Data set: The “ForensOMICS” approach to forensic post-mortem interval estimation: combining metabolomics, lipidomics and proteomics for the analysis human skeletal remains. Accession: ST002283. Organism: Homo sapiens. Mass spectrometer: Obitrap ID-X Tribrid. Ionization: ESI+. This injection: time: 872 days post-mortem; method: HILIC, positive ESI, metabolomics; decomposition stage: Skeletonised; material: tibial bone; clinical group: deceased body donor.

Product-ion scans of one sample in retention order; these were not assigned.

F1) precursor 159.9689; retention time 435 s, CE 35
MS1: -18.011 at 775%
+++ >50%:
52.0505 92.0522 93.0362 136.0415

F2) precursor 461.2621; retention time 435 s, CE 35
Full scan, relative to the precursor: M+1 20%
+++ >50%:
183.2057 333.1562 415.7690 417.2076 435.8857

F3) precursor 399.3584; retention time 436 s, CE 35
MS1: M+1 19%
+++ >50%:
84.0804 226.1797 243.2060
++ 10-50%:
86.0960 399.3579

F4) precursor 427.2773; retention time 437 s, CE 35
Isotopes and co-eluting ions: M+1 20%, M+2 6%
+++ >50%:
127.0860 143.1175 299.1701
++ 10-50%:
68.9478 70.0650 226.2108 310.2561 338.8039 354.9434

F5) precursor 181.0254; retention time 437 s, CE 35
+++ >50%:
139.9874
++ 10-50%:
62.9289 79.9555 122.9613 181.0249
+ <10%:
61.0561 95.8726 101.8918 112.0617

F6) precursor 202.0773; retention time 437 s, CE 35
+++ >50%:
202.0771
+ <10%:
75.1278 79.0397 101.2305 102.0909 130.5165 169.2563 173.4553 173.4626

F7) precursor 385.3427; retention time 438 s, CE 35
+++ >50%:
72.0804 182.1901 324.3248 385.3426
++ 10-50%:
70.0650 86.9582 128.0379 212.1639 226.1799 266.2393

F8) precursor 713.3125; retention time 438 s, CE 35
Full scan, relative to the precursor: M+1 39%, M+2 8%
+++ >50%:
136.0762
++ 10-50%:
223.1089 429.2162 447.2268 457.2111 475.2217 532.2435
+ <10%:
239.1039 312.1568 402.1689

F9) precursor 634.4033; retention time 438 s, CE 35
+++ >50%:
97.0345 130.8838 150.9657 196.7633 304.7672 495.6907

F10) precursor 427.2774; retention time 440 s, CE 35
+++ >50%:
112.0928 139.1767 238.8699 286.1404 321.3933 362.1314

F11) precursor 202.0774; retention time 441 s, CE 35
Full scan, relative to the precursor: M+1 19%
+++ >50%:
202.0772
+ <10%:
72.0804 110.8560 149.1152 161.9627

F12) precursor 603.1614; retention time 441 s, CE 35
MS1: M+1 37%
+++ >50%:
246.0080 297.0525 573.1491 603.1588
++ 10-50%:
89.0593 108.1330 133.0854 241.9845 315.0622 433.4059

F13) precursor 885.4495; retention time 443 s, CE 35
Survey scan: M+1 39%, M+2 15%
+++ >50%:
136.0751 249.1594 568.2762
++ 10-50%:
181.0970 277.1552 292.1285 428.2276 726.3543 754.3546 885.4482

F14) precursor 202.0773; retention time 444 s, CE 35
+++ >50%:
202.0772
+ <10%:
56.9533 73.0322 102.0910 150.9693 184.1076

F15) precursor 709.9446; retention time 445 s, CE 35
+++ >50%:
89.0600 133.0864
++ 10-50%:
87.0440 177.1130 393.2763 410.2177 495.2722 496.2712 608.3958 664.4598

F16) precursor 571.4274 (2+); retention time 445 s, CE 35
+++ >50%:
173.4575
++ 10-50%:
133.0854 239.9243 252.3006 425.3607 450.8618 504.7628 513.7444 515.2075 998.5902

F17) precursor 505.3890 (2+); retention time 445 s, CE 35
+++ >50%:
133.0853 147.3479 147.3567 147.3661 147.3745 147.3835 173.4583 177.1122 503.3052 915.4760

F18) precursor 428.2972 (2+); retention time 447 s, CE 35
+++ >50%:
129.1017 200.1388 370.2448
++ 10-50%:
143.1173 147.3474 147.3559 147.3657 173.4599 299.1711 352.2339

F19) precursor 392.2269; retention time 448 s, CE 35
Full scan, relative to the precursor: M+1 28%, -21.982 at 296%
+++ >50%:
392.2264
+ <10%:
108.1384 127.0566 166.9620 293.1573 294.7753 326.6840 374.2151

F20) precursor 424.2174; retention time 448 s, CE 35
+++ >50%:
70.0649 77.9695 89.0593 111.0577 180.9198 184.9690 239.1485 276.3257

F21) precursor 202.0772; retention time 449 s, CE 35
+++ >50%:
202.0772
+ <10%:
83.0827 89.9298

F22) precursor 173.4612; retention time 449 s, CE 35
+++ >50%:
69.0334 86.0597 113.0705 114.0545

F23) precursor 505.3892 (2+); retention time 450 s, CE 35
+++ >50%:
173.4543 173.4637
++ 10-50%:
133.0854 141.4333 181.9123 197.2049 235.3560 280.4701 762.0873 808.7706

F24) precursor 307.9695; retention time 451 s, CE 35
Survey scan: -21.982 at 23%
+++ >50%:
118.0501 173.8095 207.9903 290.2104
++ 10-50%:
204.0495

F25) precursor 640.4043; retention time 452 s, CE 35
+++ >50%:
89.0594
++ 10-50%:
111.1079 456.3665 457.4916 553.9706

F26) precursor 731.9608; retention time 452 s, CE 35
+++ >50%:
89.0600 133.0863
++ 10-50%:
100.1246 204.1329 407.0518 576.9705

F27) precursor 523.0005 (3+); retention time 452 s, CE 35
+++ >50%:
133.0853 173.4608 184.0724
++ 10-50%:
292.1081 323.2550 327.2247 623.6254 655.3666 704.5228 1248.5642

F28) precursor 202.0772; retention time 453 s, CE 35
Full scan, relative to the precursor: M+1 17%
+++ >50%:
202.0772
+ <10%:
86.0960 91.0797 102.0909 167.1484

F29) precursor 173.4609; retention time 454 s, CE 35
+++ >50%:
86.0596
++ 10-50%:
69.0332 102.9956 111.0550 113.0705 114.0544 128.0814

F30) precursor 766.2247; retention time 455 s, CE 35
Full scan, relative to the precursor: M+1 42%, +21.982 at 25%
+++ >50%:
512.0973
++ 10-50%:
246.0076 248.0233 301.9428 440.0667 529.1595 542.1087 557.8897 652.1684 766.2176

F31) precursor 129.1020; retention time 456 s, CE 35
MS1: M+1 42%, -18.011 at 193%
+++ >50%:
50.0647 52.6188 53.6539 53.7689 64.2439 75.2479 75.6567 88.3455 107.6672 117.8345

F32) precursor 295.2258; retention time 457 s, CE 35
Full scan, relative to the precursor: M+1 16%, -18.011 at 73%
+++ >50%:
86.0960
++ 10-50%:
57.0117 80.9493 81.9684 82.0712 120.0305 240.1656

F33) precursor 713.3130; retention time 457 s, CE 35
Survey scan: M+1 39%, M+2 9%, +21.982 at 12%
+++ >50%:
136.0763
++ 10-50%:
137.0797 223.1088 458.2145 476.2249 533.2467
+ <10%:
224.1124 403.1722 430.2193 532.2441

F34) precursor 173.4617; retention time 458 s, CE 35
+++ >50%:
69.0332 113.0706 114.0548 128.0818

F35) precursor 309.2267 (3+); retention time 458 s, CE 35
+++ >50%:
147.3575 257.8758
++ 10-50%:
147.3374 147.3670 173.4617 268.4792 285.8701 309.2242 397.6814 858.2752

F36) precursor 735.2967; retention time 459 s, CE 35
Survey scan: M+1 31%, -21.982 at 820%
+++ >50%:
735.2949
++ 10-50%:
572.2320
+ <10%:
220.9317 228.7681 333.2878 377.1281 439.1953 515.2081 553.1669 621.7684

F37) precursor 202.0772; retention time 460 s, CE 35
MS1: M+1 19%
+++ >50%:
202.0771
+ <10%:
60.9110 102.0910 125.0323 139.0673 156.1376

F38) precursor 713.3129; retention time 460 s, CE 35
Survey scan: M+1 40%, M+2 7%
+++ >50%:
136.0762
++ 10-50%:
89.0597 112.8411 137.0796 284.9984 351.7082 458.2129 533.2427 626.6006 644.4492

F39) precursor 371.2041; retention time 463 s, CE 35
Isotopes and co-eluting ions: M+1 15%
+++ >50%:
61.9453 70.0646 86.0623 89.0594 93.1036 188.1918 291.0172 309.7867 343.7938 371.2037

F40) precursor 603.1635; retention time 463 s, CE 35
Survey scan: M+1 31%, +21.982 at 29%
+++ >50%:
246.0080 573.1505
++ 10-50%:
297.0524 349.0355
+ <10%:
144.8413 241.9855 248.0242 283.3560 339.0873 529.1595

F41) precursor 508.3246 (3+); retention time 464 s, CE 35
+++ >50%:
173.4608 184.0726
++ 10-50%:
315.8818 327.5034 404.6866 494.6242 602.8985 776.8746 1359.9353 1406.4983

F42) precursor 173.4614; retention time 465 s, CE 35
+++ >50%:
57.0681 86.0598 103.0434 110.0931 114.0543

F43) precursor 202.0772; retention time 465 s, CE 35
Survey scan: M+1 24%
+++ >50%:
202.0771
+ <10%:
75.9290 81.9104 102.0909 156.1375 174.0434

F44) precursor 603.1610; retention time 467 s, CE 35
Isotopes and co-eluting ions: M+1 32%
+++ >50%:
246.0081 573.1503
++ 10-50%:
101.8973 235.1406 241.9864 247.8414 297.0516 349.0344 420.9041 523.5691

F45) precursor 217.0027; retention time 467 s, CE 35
+++ >50%:
55.9342 116.9866 143.0023
++ 10-50%:
90.9472 101.9633 111.0438 124.9921 129.1105 155.0699 156.9815

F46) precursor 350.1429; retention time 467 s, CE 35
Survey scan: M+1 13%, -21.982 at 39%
+++ >50%:
350.1432
+ <10%:
68.0118 71.0853 94.0172 114.9580 136.0715 179.0242 213.8116 231.8140 305.1207

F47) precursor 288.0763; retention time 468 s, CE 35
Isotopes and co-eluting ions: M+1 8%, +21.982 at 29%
+++ >50%:
145.0182 189.0079 207.0183 259.0496 288.0762
++ 10-50%:
122.9696 143.0025 190.0154 213.0071 273.2152

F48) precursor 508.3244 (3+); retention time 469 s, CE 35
+++ >50%:
173.4588
++ 10-50%:
184.0725 275.6024 305.9598 310.2335 828.2618 1050.6682 1226.2943 1377.9415
+ <10%:
240.1520

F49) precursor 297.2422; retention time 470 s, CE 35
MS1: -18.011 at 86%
+++ >50%:
62.0645 67.0539 70.0648 81.0695 95.0852 129.1016 183.1374 202.7846 266.7569
++ 10-50%:
87.9934

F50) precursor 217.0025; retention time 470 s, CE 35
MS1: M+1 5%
+++ >50%:
90.9473 143.0026 173.0799
++ 10-50%:
55.9340 80.9475 98.1375

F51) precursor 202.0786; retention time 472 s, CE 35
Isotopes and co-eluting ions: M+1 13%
+++ >50%:
202.0771
+ <10%:
74.0031 102.0827 102.0909 161.0834

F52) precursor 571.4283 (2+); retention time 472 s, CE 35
+++ >50%:
133.0853 173.4624 176.4434 177.1117 221.1374 414.0959 495.1934 581.7629 624.9200 728.1979

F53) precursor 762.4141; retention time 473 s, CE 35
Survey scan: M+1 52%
+++ >50%:
110.0707 419.1671 518.2354 762.4124
++ 10-50%:
195.0761 219.8912 391.1717 490.2407 631.3212 669.0518

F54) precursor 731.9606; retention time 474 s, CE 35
+++ >50%:
89.0600 133.0862
++ 10-50%:
97.0722 174.9241 219.1224 328.6615 330.1607 441.3522 601.0480 684.8347

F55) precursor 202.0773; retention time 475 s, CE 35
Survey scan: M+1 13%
+++ >50%:
202.0770
+ <10%:
53.0796 69.0053 76.9099 111.1310 121.9574 197.1803

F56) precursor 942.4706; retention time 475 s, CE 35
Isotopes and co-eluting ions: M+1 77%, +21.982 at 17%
+++ >50%:
136.0751
++ 10-50%:
249.1579 277.1534 292.1288 405.4608 405.7859 577.5654 754.3555 867.4318 933.0333

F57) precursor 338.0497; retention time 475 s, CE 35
+++ >50%:
173.4626
++ 10-50%:
62.7673 95.7583 96.1943 173.4534 210.4391 224.7977 237.0138 249.0795 334.5823

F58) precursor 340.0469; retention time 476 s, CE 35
+++ >50%:
103.0389 122.0473 174.0730 201.1331

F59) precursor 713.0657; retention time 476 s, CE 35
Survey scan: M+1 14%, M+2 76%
+++ >50%:
285.0485
++ 10-50%:
177.0443 179.0413 283.0515 287.0454 338.0520 340.0494
+ <10%:
181.0378 289.0429 342.0462

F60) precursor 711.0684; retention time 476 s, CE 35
+++ >50%:
177.0442 283.0515 285.0485
++ 10-50%:
89.0599 179.0414 230.0472 287.0456 336.0544 338.0519
+ <10%:
232.0447
